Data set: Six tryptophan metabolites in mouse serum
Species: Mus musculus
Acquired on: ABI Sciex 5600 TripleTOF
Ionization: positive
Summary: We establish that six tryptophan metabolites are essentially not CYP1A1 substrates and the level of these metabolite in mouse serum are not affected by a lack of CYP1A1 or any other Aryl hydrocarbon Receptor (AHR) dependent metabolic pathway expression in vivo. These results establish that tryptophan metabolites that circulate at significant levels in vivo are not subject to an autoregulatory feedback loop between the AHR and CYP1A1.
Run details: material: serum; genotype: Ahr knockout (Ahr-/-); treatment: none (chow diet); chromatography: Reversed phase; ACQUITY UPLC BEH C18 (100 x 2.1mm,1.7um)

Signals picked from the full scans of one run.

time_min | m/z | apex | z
16.40 | 828.6356 | 7.4e2 | -
16.40 | 796.5850 | 7.2e2 | -
16.40 | 727.4664 | 6.6e2 | -
16.40 | 941.7054 | 6.4e2 | -
16.40 | 765.6149 | 5.8e2 | -
16.40 | 846.6323 | 5.6e2 | -
16.40 | 435.3066 | 5.5e2 | -
16.40 | 213.1093 | 5.5e2 | -
16.40 | 467.3731 | 4.7e2 | -
16.40 | 747.5649 | 4.5e2 | -
16.40 | 868.5300 | 4.3e2 | -
16.40 | 688.5576 | 3.1e2 | -
16.40 | 115.9635 | 2.9e2 | -
16.40 | 847.5648 | 2.8e2 | -
16.40 | 182.9618 | 2.5e2 | -
16.40 | 90.5063 | 2.3e2 | -
16.45 | 770.6000 | 8.9e2 | -
16.45 | 413.7849 | 8.3e2 | -
16.45 | 840.6352 | 6.5e2 | -
16.45 | 621.3031 | 5.9e2 | -
16.45 | 780.6716 | 3.9e2 | -
16.45 | 806.5601 | 3.6e2 | -
16.45 | 786.0985 | 3.3e2 | -
16.45 | 575.5001 | 3.0e2 | -
16.45 | 439.3377 | 3.0e2 | -
16.45 | 399.2506 | 2.9e2 | -
16.49 | 426.2903 | 4.0e2 | -
16.49 | 829.0785 | 3.3e2 | -
16.49 | 373.2443 | 3.3e2 | -
16.49 | 884.5227 | 2.5e2 | -
16.53 | 705.4813 | 1.1e3 | -
16.53 | 367.3362 | 7.0e2 | -
16.53 | 823.5619 | 4.6e2 | -
16.53 | 799.6110 | 3.6e2 | -
16.53 | 688.4996 | 3.1e2 | -
16.53 | 820.5396 | 3.0e2 | -
16.58 | 794.6868 | 4.0e2 | -
16.58 | 397.3326 | 2.4e2 | -
16.62 | 737.5568 | 3.6e2 | -
16.66 | 790.5593 | 6.8e2 | -
16.66 | 560.3661 | 6.2e2 | -
16.66 | 828.6419 | 4.5e2 | -
16.66 | 561.3807 | 3.5e2 | -
16.66 | 562.3839 | 3.1e2 | -
16.66 | 429.3159 | 3.0e2 | -
16.66 | 423.2751 | 2.5e2 | -
16.71 | 619.4411 | 5.3e2 | -
16.71 | 832.5808 | 5.3e2 | -
16.71 | 849.6174 | 4.8e2 | -
16.71 | 853.5548 | 4.2e2 | -
16.71 | 819.6130 | 4.2e2 | -
16.71 | 98.9607 | 4.0e2 | -
16.71 | 776.5580 | 3.5e2 | -
16.71 | 637.4755 | 3.5e2 | -
16.71 | 831.6928 | 3.1e2 | -
16.71 | 967.7115 | 3.0e2 | -
16.71 | 637.5552 | 2.9e2 | -
16.71 | 469.1864 | 2.8e2 | -
16.71 | 928.7219 | 2.8e2 | -
16.71 | 78.9985 | 2.5e2 | -
16.71 | 226.1802 | 2.2e2 | -
16.75 | 686.4399 | 5.7e2 | -
16.75 | 868.5488 | 4.4e2 | -
16.79 | 341.1653 | 1.2e3 | 1
16.79 | 808.5742 | 1.2e3 | 1
16.79 | 794.6047 | 9.8e2 | -
16.79 | 878.5827 | 8.4e2 | -
16.79 | 526.4331 | 6.8e2 | -
16.79 | 800.5579 | 6.7e2 | -
16.79 | 861.6170 | 5.8e2 | -
16.79 | 782.5727 | 5.8e2 | -
16.79 | 816.5782 | 5.7e2 | -
16.79 | 820.6035 | 5.4e2 | -
16.79 | 846.5990 | 5.3e2 | -
16.79 | 678.4645 | 4.7e2 | -
16.79 | 804.5893 | 4.6e2 | -
16.79 | 872.9428 | 4.0e2 | -
16.79 | 285.1353 | 4.0e2 | -
16.79 | 756.5847 | 3.7e2 | -
16.79 | 546.3552 | 3.6e2 | -
16.79 | 407.3435 | 3.4e2 | -
16.79 | 644.5306 | 3.3e2 | -
16.79 | 402.3052 | 2.8e2 | -
16.79 | 492.3454 | 2.6e2 | -
16.79 | 399.3438 | 2.4e2 | -
16.84 | 706.4650 | 1.1e3 | 1
16.84 | 721.5851 | 7.1e2 | 1
16.84 | 326.3063 | 6.8e2 | -
16.84 | 465.3773 | 5.3e2 | -
16.84 | 361.2963 | 4.2e2 | -
16.84 | 864.5680 | 4.1e2 | -
16.84 | 688.4560 | 3.8e2 | -
16.84 | 902.5906 | 3.4e2 | -
16.84 | 865.6489 | 3.3e2 | -
16.84 | 311.2559 | 3.2e2 | -
16.84 | 426.2869 | 3.0e2 | -
16.84 | 368.3399 | 2.7e2 | -
16.88 | 400.3119 | 9.4e2 | -
16.88 | 394.3493 | 9.0e2 | -
16.88 | 536.4083 | 5.5e2 | -
16.88 | 575.4113 | 5.4e2 | -
16.88 | 413.2674 | 3.2e2 | -
16.88 | 483.4074 | 2.8e2 | -
16.92 | 702.4680 | 9.4e2 | 1
16.92 | 421.3520 | 6.1e2 | -
16.92 | 383.3675 | 5.6e2 | -
16.92 | 731.4963 | 5.4e2 | -
16.92 | 478.3310 | 4.0e2 | -
16.92 | 942.7083 | 3.2e2 | -
16.92 | 467.4131 | 2.8e2 | -
16.92 | 888.5602 | 2.4e2 | -
16.92 | 85.9403 | 2.0e2 | -
16.97 | 359.3154 | 1.1e3 | -
16.97 | 341.3052 | 1.1e3 | -
16.97 | 531.3858 | 8.8e2 | -
16.97 | 377.3269 | 5.2e2 | -
17.01 | 482.4051 | 9.9e2 | -
17.01 | 488.3638 | 6.3e2 | -
17.01 | 497.3434 | 4.2e2 | -
17.01 | 912.5298 | 4.0e2 | -
17.01 | 510.4360 | 3.8e2 | -
17.01 | 378.3573 | 3.8e2 | -
17.01 | 138.9784 | 2.1e2 | -
17.01 | 421.2311 | 2.1e2 | -
17.05 | 676.4547 | 1.1e3 | 1
17.05 | 438.3788 | 9.9e2 | -
17.05 | 422.3837 | 7.8e2 | -
17.05 | 745.5940 | 5.5e2 | -
17.05 | 603.2919 | 4.7e2 | -
17.05 | 794.6838 | 4.6e2 | -
17.05 | 583.3841 | 3.2e2 | -
17.05 | 378.3259 | 3.1e2 | -
17.05 | 551.5016 | 2.8e2 | -
17.05 | 457.3496 | 2.0e2 | -
17.10 | 798.6283 | 7.1e2 | -
17.10 | 466.4114 | 5.5e2 | -
17.10 | 435.2756 | 5.3e2 | -
17.10 | 436.3018 | 3.1e2 | -
17.10 | 243.8853 | 3.0e2 | -
17.14 | 360.3210 | 5.9e2 | -
17.14 | 623.3168 | 4.8e2 | -
17.14 | 321.3159 | 4.3e2 | -
17.14 | 704.5645 | 4.2e2 | -
17.14 | 353.1579 | 4.2e2 | -
17.14 | 383.3279 | 3.3e2 | -
17.18 | 217.1051 | 3.3e2 | -
17.22 | 808.5821 | 1.1e3 | -
17.22 | 803.6069 | 8.6e2 | -
17.22 | 849.6217 | 6.7e2 | -
17.22 | 790.5502 | 5.8e2 | -
17.22 | 844.6180 | 5.6e2 | -
17.22 | 817.6420 | 5.5e2 | -
17.22 | 747.5755 | 5.2e2 | -
17.22 | 829.6160 | 3.9e2 | -
17.22 | 163.1484 | 3.7e2 | -
17.22 | 195.1014 | 3.5e2 | -
17.22 | 732.5803 | 3.5e2 | -
17.22 | 100.9561 | 2.9e2 | -
17.27 | 351.2843 | 1.3e3 | 2
17.27 | 860.6100 | 1.2e3 | 1
17.27 | 796.5798 | 1.2e3 | 1
17.27 | 643.5291 | 1.2e3 | -
17.27 | 385.8352 | 1.1e3 | 2
17.27 | 434.7711 | 1.1e3 | -
17.27 | 766.6570 | 9.3e2 | 1
17.27 | 792.6185 | 8.3e2 | -
17.27 | 718.5682 | 7.6e2 | -
17.27 | 391.2860 | 7.5e2 | -
17.27 | 852.5543 | 7.4e2 | -
17.27 | 804.6261 | 6.9e2 | -
17.27 | 534.3788 | 6.0e2 | -
17.27 | 661.5375 | 6.0e2 | -
17.31 | 897.1116 | 1.3e3 | -
17.31 | 796.7595 | 1.1e3 | -
17.31 | 819.6119 | 1.1e3 | -
17.31 | 871.8880 | 1.0e3 | -
17.31 | 910.5248 | 1.0e3 | -
17.31 | 687.4948 | 9.2e2 | -
17.31 | 500.4831 | 8.8e2 | -
17.31 | 821.6459 | 8.3e2 | -
17.31 | 927.7272 | 8.2e2 | -
17.31 | 583.3257 | 7.0e2 | -
17.31 | 848.5521 | 7.0e2 | -
17.31 | 765.6105 | 6.9e2 | -
17.31 | 615.4965 | 6.7e2 | -
17.31 | 759.6041 | 6.3e2 | -
17.31 | 647.5574 | 6.1e2 | -
17.31 | 776.5589 | 6.1e2 | -
17.31 | 926.7133 | 5.7e2 | -
17.31 | 830.5664 | 5.4e2 | -
17.31 | 339.2877 | 5.0e2 | -
17.31 | 898.1676 | 5.0e2 | -
17.31 | 838.5686 | 4.8e2 | -
17.31 | 393.2972 | 4.7e2 | -
17.31 | 792.6312 | 4.0e2 | -
17.31 | 184.0732 | 3.4e2 | -
17.31 | 617.5130 | 3.1e2 | -
17.35 | 313.1471 | 1.2e3 | -
17.35 | 818.6050 | 1.1e3 | -
17.35 | 837.6154 | 9.4e2 | -
